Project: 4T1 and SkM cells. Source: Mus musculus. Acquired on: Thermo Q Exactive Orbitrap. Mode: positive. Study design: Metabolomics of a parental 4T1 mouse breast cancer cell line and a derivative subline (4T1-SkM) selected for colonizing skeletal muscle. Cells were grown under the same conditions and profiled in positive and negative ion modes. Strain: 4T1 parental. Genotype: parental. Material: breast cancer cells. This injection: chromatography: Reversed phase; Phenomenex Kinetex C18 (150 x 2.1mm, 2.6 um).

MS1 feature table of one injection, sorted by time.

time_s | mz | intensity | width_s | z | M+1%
180 | 174.938 | 8.1e3 | 2 | - | -
180 | 96.922 | 7.7e3 | 3 | - | -
180 | 74.071 | 7.4e3 | 3 | - | -
180 | 86.060 | 4.7e3 | 48 | - | -
180 | 310.913 | 4.4e3 | 4 | - | -
180 | 248.870 | 4.4e3 | 4 | - | -
180 | 148.112 | 4.4e3 | 6 | - | -
180 | 394.874 | 4.2e3 | 4 | - | -
180 | 124.923 | 3.4e3 | 2 | - | -
180 | 81.988 | 3.0e3 | 4 | - | -
180 | 186.185 | 2.9e3 | 12 | - | -
180 | 256.152 | 2.7e3 | 4 | - | -
180 | 453.343 | 2.6e3 | 3 | - | -
180 | 112.519 | 2.3e3 | 10 | - | -
180 | 290.847 | 2.1e3 | 2 | - | -
180 | 783.570 | 2.0e3 | 9 | - | -
180 | 240.232 | 1.9e3 | 16 | - | -
180 | 97.040 | 1.7e3 | 14 | - | -
180 | 253.178 | 1.6e3 | 16 | - | -
180 | 335.219 | 1.6e3 | 4 | - | -
180 | 159.028 | 1.6e3 | 3 | - | -
180 | 323.162 | 1.6e3 | 13 | - | -
180 | 120.056 | 1.5e3 | 3 | - | -
180 | 65.019 | 1.5e3 | 7 | - | -
181 | 359.240 | 3.9e4 | 5 | - | -
181 | 378.321 | 3.6e4 | 11 | 1 | 21
181 | 375.214 | 3.4e4 | 11 | 1 | 19
181 | 164.143 | 9.7e3 | 4 | - | -
181 | 354.318 | 8.6e3 | 5 | - | -
181 | 190.912 | 8.1e3 | 4 | - | -
181 | 85.040 | 5.1e3 | 5 | - | -
181 | 198.128 | 4.8e3 | 4 | - | -
181 | 261.131 | 4.4e3 | 3 | - | -
181 | 321.146 | 3.9e3 | 3 | - | -
181 | 178.159 | 3.7e3 | 5 | - | -
181 | 349.177 | 3.6e3 | 6 | - | -
181 | 231.120 | 3.4e3 | 4 | - | -
181 | 151.123 | 3.3e3 | 40 | - | -
181 | 410.847 | 2.6e3 | 10 | - | -
181 | 152.022 | 2.3e3 | 3 | - | -
